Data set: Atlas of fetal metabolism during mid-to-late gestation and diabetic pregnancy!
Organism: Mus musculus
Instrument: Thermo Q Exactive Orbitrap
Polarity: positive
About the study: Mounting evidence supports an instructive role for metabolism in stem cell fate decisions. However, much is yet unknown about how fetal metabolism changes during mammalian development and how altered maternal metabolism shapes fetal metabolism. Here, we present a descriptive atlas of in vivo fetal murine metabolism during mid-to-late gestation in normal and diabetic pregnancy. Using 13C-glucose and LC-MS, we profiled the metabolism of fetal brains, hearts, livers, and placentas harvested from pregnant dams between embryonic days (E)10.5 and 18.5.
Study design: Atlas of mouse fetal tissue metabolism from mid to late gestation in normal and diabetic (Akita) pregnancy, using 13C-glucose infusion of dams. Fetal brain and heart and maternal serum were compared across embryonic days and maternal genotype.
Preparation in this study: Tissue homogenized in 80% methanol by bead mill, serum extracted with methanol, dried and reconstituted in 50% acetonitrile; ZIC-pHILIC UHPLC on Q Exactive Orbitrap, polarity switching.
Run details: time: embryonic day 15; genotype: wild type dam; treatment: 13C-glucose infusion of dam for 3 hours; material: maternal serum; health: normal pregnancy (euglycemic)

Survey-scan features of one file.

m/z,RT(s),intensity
314.901,1001,1.7e5
895.783,1001,1.6e5
591.356,1001,1.6e5
633.347,1001,1.5e5
990.755,1001,1.4e5
444.872,1001,1.4e5
664.346,1001,1.4e5
622.356,1001,1.4e5
475.872,1001,1.3e5
79.647,1001,1.3e5
780.799,1001,1.3e5
186.956,1001,1.3e5
720.773,1001,1.3e5
317.915,1001,1.3e5
190.953,1001,1.3e5
658.772,1001,1.2e5
928.754,1001,1.2e5
592.800,1001,1.2e5
915.791,1001,1.2e5
706.338,1001,1.2e5
665.819,1001,1.1e5
104.008,1001,1.1e5
844.772,1001,1.1e5
804.755,1001,1.1e5
398.884,1001,1.1e5
717.329,1001,1.1e5
539.845,1001,1.1e5
675.338,1001,1.1e5
77.205,1001,1.1e5
602.346,1001,1.0e5
728.319,1001,1.0e5
801.311,1001,9.6e4
88.978,1001,9.5e4
759.320,1001,9.4e4
581.836,1001,9.2e4
212.032,1001,8.5e4
864.782,1001,8.5e4
748.329,1001,8.2e4
209.972,1001,8.1e4
580.365,1001,8.1e4
484.893,1001,8.1e4
707.809,1001,8.0e4
455.863,1001,7.7e4
749.799,1001,7.7e4
644.337,1001,7.4e4
495.881,1001,7.2e4
497.854,1001,7.1e4
686.328,1001,7.1e4
979.763,1001,6.8e4
927.285,1001,6.4e4
854.292,1001,6.4e4
466.854,1001,6.3e4
957.781,1001,6.3e4
86.536,1001,6.3e4
790.320,1001,6.0e4
354.894,1001,5.9e4
206.943,1001,5.6e4
832.310,1001,5.4e4
98.309,1001,5.2e4
273.951,1001,4.9e4
875.772,1001,4.7e4
84.963,1001,4.7e4
538.374,1001,4.4e4
124.097,1001,4.0e4
168.921,1004,4.2e5
128.948,1004,3.8e5
168.939,1004,2.5e5
234.878,1004,1.9e5
128.944,1004,1.2e5
296.860,1004,1.1e5
713.824,1004,1.0e5
234.820,1004,9.8e4
127.969,1004,9.5e4
556.851,1004,8.8e4
274.859,1004,8.6e4
379.915,1004,6.7e4
318.918,1004,6.1e4
274.787,1004,5.9e4
169.979,1004,5.8e4
274.957,1004,5.5e4
318.745,1004,5.5e4
106.960,1004,4.5e4
145.980,1004,4.4e4
826.736,1004,4.1e4
234.894,1004,3.0e4
816.783,1007,2.5e5
168.968,1007,2.3e5
670.801,1007,2.3e5
168.886,1007,2.2e5
794.801,1007,1.8e5
724.814,1007,1.7e5
900.765,1007,1.7e5
128.933,1007,1.6e5
128.964,1007,1.5e5
671.832,1007,1.4e5
692.783,1007,1.4e5
850.787,1007,1.2e5
766.805,1007,1.1e5
545.860,1007,8.7e4
168.974,1007,6.6e4
296.970,1007,6.0e4
168.961,1007,5.6e4
136.021,1007,5.2e4
626.837,1011,4.8e5
396.847,1011,4.8e5
732.801,1011,4.6e5
502.837,1011,4.5e5
440.837,1011,3.9e5
710.819,1011,3.8e5
252.889,1011,3.2e5
462.818,1011,2.9e5
586.819,1011,2.9e5
524.819,1011,2.0e5
144.880,1011,1.9e5
224.912,1011,1.8e5
754.783,1011,1.4e5
336.870,1011,1.2e5
128.974,1011,8.7e4
144.919,1011,7.1e4
372.828,1014,4.2e5
580.811,1014,4.0e5
496.829,1014,3.2e5
474.847,1014,3.2e5
434.829,1014,2.5e5
518.811,1014,2.5e5
330.862,1014,1.9e5
230.907,1014,1.1e5
112.980,1014,9.5e4
152.972,1014,5.3e4
390.865,1017,4.0e5
268.863,1017,3.9e5
490.821,1017,2.8e5
80.954,1017,2.7e5
612.759,1017,2.2e5
388.802,1017,2.1e5
284.875,1017,1.9e5
144.973,1017,1.8e5
246.881,1017,1.7e5
450.803,1017,1.5e5
368.818,1017,1.2e5
324.829,1017,1.2e5
430.818,1017,1.1e5
308.881,1017,1.1e5
124.943,1017,6.6e4
160.906,1017,5.3e4
204.889,1017,2.9e4
606.751,1020,4.6e5
590.777,1020,4.6e5
284.837,1020,4.5e5
406.839,1020,3.6e5
338.805,1020,3.4e5
506.795,1020,3.3e5
79.990,1020,2.5e5
628.733,1020,2.1e5
544.751,1020,2.0e5
528.777,1020,1.8e5
446.792,1020,1.7e5
608.749,1020,1.7e5
222.901,1020,1.5e5
592.775,1020,1.3e5
384.792,1020,1.3e5
728.688,1020,1.2e5
404.776,1020,1.2e5
164.897,1020,1.1e5
340.803,1020,1.1e5
466.777,1020,1.1e5
508.793,1020,9.3e4
566.732,1020,7.9e4
300.849,1020,7.3e4
730.687,1020,6.3e4
828.644,1020,5.9e4
666.688,1020,5.0e4
504.732,1020,4.1e4
264.853,1020,3.3e4
156.945,1020,2.8e4
622.725,1024,4.8e5
522.769,1024,4.3e5
398.768,1024,3.8e5
354.778,1024,2.5e5
644.707,1024,2.2e5
462.766,1024,2.1e5
560.724,1024,1.9e5
176.899,1024,1.6e5
176.937,1024,1.6e5
400.766,1024,1.5e5
424.810,1024,1.4e5
524.767,1024,1.4e5
706.706,1024,1.2e5
744.662,1024,1.1e5
482.751,1024,1.0e5
562.723,1024,1.0e5
356.776,1024,9.7e4
94.954,1024,8.9e4
420.750,1024,8.9e4
160.846,1024,8.8e4
176.810,1024,8.7e4
94.919,1024,8.3e4
724.679,1024,8.2e4
646.704,1024,7.5e4
806.663,1024,7.3e4
546.749,1024,6.5e4
498.724,1024,6.4e4
240.885,1024,6.3e4
844.617,1024,5.8e4
746.661,1024,5.5e4
626.722,1024,4.9e4
220.863,1024,4.9e4
302.808,1024,4.8e4
436.724,1024,4.7e4
598.680,1024,4.5e4
176.890,1024,4.4e4
682.662,1024,4.0e4
178.864,1024,3.8e4
160.928,1024,3.8e4
520.706,1024,3.7e4
944.574,1024,3.7e4
94.935,1024,2.2e4
946.570,1024,2.1e4
538.743,1027,4.4e5
638.698,1027,4.3e5
234.839,1027,4.3e5
316.784,1027,4.1e5
180.871,1027,3.7e5
414.742,1027,2.7e5
660.680,1027,2.1e5
370.752,1027,1.5e5
576.698,1027,1.5e5
676.654,1027,1.4e5
738.654,1027,1.3e5
722.680,1027,1.2e5
416.740,1027,1.1e5
760.636,1027,1.0e5
243.980,1027,9.9e4
740.652,1027,8.5e4
280.827,1027,8.3e4
678.653,1027,8.1e4
160.880,1027,7.2e4
380.782,1027,7.2e4
822.636,1027,7.2e4
762.634,1027,6.7e4
838.610,1027,6.3e4
642.697,1027,6.1e4
277.094,1027,6.0e4
372.751,1027,6.0e4
318.782,1027,5.9e4
98.926,1027,4.8e4
178.900,1027,4.4e4
178.847,1027,4.1e4
442.783,1027,4.0e4
236.837,1027,4.0e4
876.565,1027,3.8e4
614.653,1027,3.8e4
198.898,1027,3.6e4
542.740,1027,3.5e4
742.652,1027,3.1e4
878.565,1027,3.0e4
81.988,1027,2.7e4
922.592,1027,2.6e4
846.615,1027,2.4e4
176.849,1030,1.9e5
288.006,1030,1.0e5
94.920,1030,9.2e4
578.697,1030,6.8e4
776.610,1030,6.6e4
94.933,1030,5.7e4
342.826,1030,5.6e4
199.893,1030,5.3e4
94.906,1030,5.0e4
480.738,1030,4.4e4
840.608,1030,4.1e4
778.608,1030,4.0e4
514.698,1030,3.9e4
254.864,1030,3.6e4
281.838,1030,2.8e4
256.860,1030,2.4e4
138.901,1030,2.2e4
680.652,1030,2.0e4
192.159,1030,2.0e4
174.895,1030,1.9e4
216.909,1030,1.9e4
938.566,1030,1.8e4
245.978,1030,1.7e4
290.003,1030,1.6e4
143.926,1034,1.0e5
176.884,1034,8.9e4
89.069,1034,8.4e4
198.922,1034,6.9e4
94.941,1034,4.8e4
172.919,1034,4.1e4
232.040,1034,3.3e4
146.980,1041,8.6e3
212.129,1044,2.5e4
650.713,1044,7.4e3
172.169,1044,4.6e3
144.982,1048,1.9e4
218.102,1048,1.3e4
488.759,1048,8.2e3
390.800,1048,7.2e3
84.081,1048,5.8e3
117.139,1048,5.1e3
259.128,1048,4.7e3
372.828,1051,1.9e4
226.910,1051,1.1e4
450.803,1051,9.1e3
308.855,1051,8.3e3
428.796,1051,7.7e3
472.785,1051,7.1e3
550.758,1051,7.0e3
444.770,1051,6.7e3
223.911,1051,6.1e3
368.818,1051,4.8e3
200.164,1051,4.3e3
290.883,1055,2.7e4
274.909,1055,1.8e4
192.964,1055,1.6e4
356.855,1055,1.4e4
612.758,1055,1.2e4
268.901,1055,9.8e3
512.803,1055,8.3e3
320.836,1055,8.2e3
412.821,1055,7.1e3
596.785,1055,6.9e3
129.066,1055,6.7e3
490.821,1055,6.5e3
456.811,1055,6.2e3
344.853,1055,5.5e3
181.122,1055,4.8e3
208.938,1058,4.0e4
328.865,1058,3.0e4
152.972,1058,2.5e4
350.847,1058,2.0e4
238.890,1058,1.7e4
412.847,1058,1.3e4
574.803,1058,9.9e3
258.936,1058,7.7e3
340.881,1058,7.4e3
434.829,1058,6.7e3
390.865,1058,6.3e3
516.842,1058,6.1e3
418.855,1058,5.7e3
152.070,1058,5.4e3
304.861,1058,5.3e3
338.850,1058,4.4e3
288.195,1058,3.6e3
156.945,1062,2.6e4
196.877,1062,1.3e4
500.868,1062,9.8e3
558.829,1062,9.4e3
316.868,1062,6.9e3
258.851,1062,6.2e3
244.924,1062,5.9e3
212.940,1062,5.0e3
108.081,1062,4.6e3
322.876,1062,4.4e3
312.891,1066,2.7e4
222.917,1066,1.9e4
334.873,1066,1.7e4
290.909,1066,1.3e4
234.922,1066,1.1e4
228.909,1066,1.0e4
394.845,1066,1.0e4
200.935,1066,9.7e3
266.906,1066,7.9e3
300.894,1066,7.1e3
382.841,1066,7.0e3
374.891,1066,6.9e3
196.937,1066,6.7e3
242.877,1066,6.7e3
118.052,1066,5.7e3
344.882,1066,5.4e3
216.123,1066,3.8e3
250.891,1069,5.1e4
218.042,1069,1.6e4
396.873,1069,1.2e4
220.896,1069,9.3e3
211.957,1069,8.4e3
278.911,1069,7.0e3
202.885,1069,6.8e3
544.802,1069,5.8e3
542.855,1069,5.6e3
117.091,1069,4.8e3
180.903,1073,2.5e4
272.032,1073,1.7e4
484.893,1073,7.5e3
356.014,1073,6.2e3
377.996,1073,4.3e3
180.101,1073,3.7e3
142.026,1076,2.4e4
175.118,1076,2.2e4
212.174,1076,1.9e4
356.888,1076,1.3e4
228.195,1076,1.1e4
318.899,1076,1.1e4
380.898,1076,7.6e3
228.006,1076,7.0e3
312.024,1076,4.9e3
560.775,1076,4.7e3
198.123,1076,4.6e3
151.086,1076,4.3e3
296.917,1080,1.8e4
